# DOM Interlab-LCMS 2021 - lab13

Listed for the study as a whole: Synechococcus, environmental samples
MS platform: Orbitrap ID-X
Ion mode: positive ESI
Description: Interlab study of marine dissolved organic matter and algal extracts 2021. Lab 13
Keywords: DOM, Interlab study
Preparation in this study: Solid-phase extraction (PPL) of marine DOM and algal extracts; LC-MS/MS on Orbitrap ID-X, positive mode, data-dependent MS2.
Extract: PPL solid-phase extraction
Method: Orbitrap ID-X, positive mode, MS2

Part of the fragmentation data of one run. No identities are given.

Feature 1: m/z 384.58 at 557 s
115.17 632
229.35 464
275.40 546
289.43 614
307.46 701
317.45 615
321.49 616
335.48 999
349.51 833
367.54 900

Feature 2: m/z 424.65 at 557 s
329.46 521
347.49 681
357.49 471
375.52 859
375.55 565
389.55 635
389.58 711
393.54 565
407.57 999
407.61 866

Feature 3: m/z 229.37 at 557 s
67.12 114
91.14 238
105.17 130
107.19 111
109.21 211
133.23 944
151.26 478
161.26 281
179.28 247
215.34 999

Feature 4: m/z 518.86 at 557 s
173.54 17
218.32 22
451.61 20
482.81 35
500.83 231
501.71 29
501.84 103
518.75 23
518.79 17
518.86 999

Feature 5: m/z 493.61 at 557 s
85.15 185
89.13 189
93.16 113
117.19 136
133.20 160
157.26 110
211.36 112
493.62 999
493.66 126
493.69 231

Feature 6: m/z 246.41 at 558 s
91.14 74
107.19 47
109.21 94
133.23 440
151.26 240
161.26 124
179.28 142
197.31 47
215.34 999
229.37 108

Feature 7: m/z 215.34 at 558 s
67.12 180
91.14 298
105.17 172
107.19 161
109.21 316
133.23 999
151.26 515
161.26 233
197.31 216
215.34 715

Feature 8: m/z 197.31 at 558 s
67.12 414
81.15 281
91.14 554
105.17 436
107.19 220
109.21 374
119.20 168
133.23 999
151.26 389
161.26 234

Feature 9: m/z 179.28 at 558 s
67.12 219
91.14 587
105.17 412
117.19 165
119.20 355
133.23 999
143.23 290
151.26 246
161.26 959
179.28 804

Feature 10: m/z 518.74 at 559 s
173.54 35
218.32 19
469.64 23
482.81 29
500.83 193
501.71 37
501.75 27
501.84 37
518.75 26
518.86 999

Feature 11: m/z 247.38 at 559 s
133.23 170
134.24 538
152.27 266
162.26 157
180.29 207
187.26 144
187.30 140
198.32 271
216.35 999
247.38 235

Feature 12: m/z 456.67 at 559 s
329.46 413
347.49 429
361.52 498
375.52 347
379.55 488
389.55 686
407.57 999
421.60 987
421.64 389
439.63 919

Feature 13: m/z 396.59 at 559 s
95.18 406
145.25 260
201.29 270
245.36 245
262.40 460
276.43 672
294.46 299
336.51 999
347.49 287
379.55 342

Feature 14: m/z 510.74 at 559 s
401.56 555
415.59 579
429.62 440
433.61 457
443.61 618
457.64 389
461.64 999
475.70 895
476.67 382
493.70 791

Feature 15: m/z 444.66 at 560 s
234.34 766
317.45 526
335.48 418
349.51 539
363.50 405
367.54 402
377.53 783
395.56 999
409.59 939
427.62 474

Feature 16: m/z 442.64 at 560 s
347.49 441
365.52 429
375.52 488
375.55 420
379.55 405
393.54 999
393.58 456
407.57 703
407.61 511
425.60 683

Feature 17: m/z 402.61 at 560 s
113.17 460
247.38 455
275.40 591
293.43 513
307.46 728
317.49 447
335.48 773
353.47 703
353.51 999
367.54 564

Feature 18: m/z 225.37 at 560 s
71.12 118
81.15 157
95.18 271
147.26 185
149.24 177
165.29 252
183.32 148
193.31 179
197.35 132
225.37 999

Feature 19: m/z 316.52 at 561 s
109.17 345
123.20 243
155.26 565
185.32 249
203.34 591
221.37 581
231.37 792
249.40 999
267.42 618
281.45 324

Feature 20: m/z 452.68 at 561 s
325.47 379
357.52 488
375.55 430
385.55 499
389.58 435
403.57 837
417.60 909
435.60 343
435.63 999
452.68 374

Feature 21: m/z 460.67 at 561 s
173.54 430
305.44 430
333.46 495
361.49 400
365.52 417
379.51 519
393.54 650
411.57 999
425.60 476
443.64 449

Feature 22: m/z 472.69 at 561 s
181.27 440
347.49 587
365.52 608
375.52 482
379.55 598
393.54 686
407.57 949
425.57 403
425.60 999
439.63 568

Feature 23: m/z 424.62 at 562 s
329.46 479
347.49 511
357.49 381
375.52 810
375.55 384
389.55 517
389.58 569
393.54 376
407.57 999
407.61 492

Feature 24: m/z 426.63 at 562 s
101.16 400
299.42 400
317.45 402
331.48 593
349.51 433
359.51 565
363.54 363
377.53 999
391.56 857
409.59 848

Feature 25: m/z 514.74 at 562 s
173.54 587
375.52 555
389.55 717
417.57 609
421.60 663
449.59 693
449.63 934
467.62 693
467.66 999
468.66 566

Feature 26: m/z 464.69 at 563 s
369.54 473
387.56 422
397.56 378
401.59 374
415.59 565
429.62 741
429.65 429
447.64 999
447.68 393
464.69 537

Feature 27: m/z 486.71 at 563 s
173.54 452
359.51 590
377.53 462
391.56 664
405.56 449
419.59 758
437.61 999
451.64 957
451.68 440
469.67 694

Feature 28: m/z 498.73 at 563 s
371.52 510
389.55 404
403.57 521
417.57 436
431.60 595
431.63 402
449.63 999
463.66 884
463.69 632
481.68 613

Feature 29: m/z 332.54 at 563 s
149.21 168
187.30 72
205.33 361
215.32 62
233.35 699
234.35 68
251.38 153
265.41 999
266.41 124
297.46 77

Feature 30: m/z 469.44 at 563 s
169.18 93
173.54 21
174.24 199
175.25 57
186.20 23
211.38 20
419.59 20
434.66 20
452.65 24
469.44 999
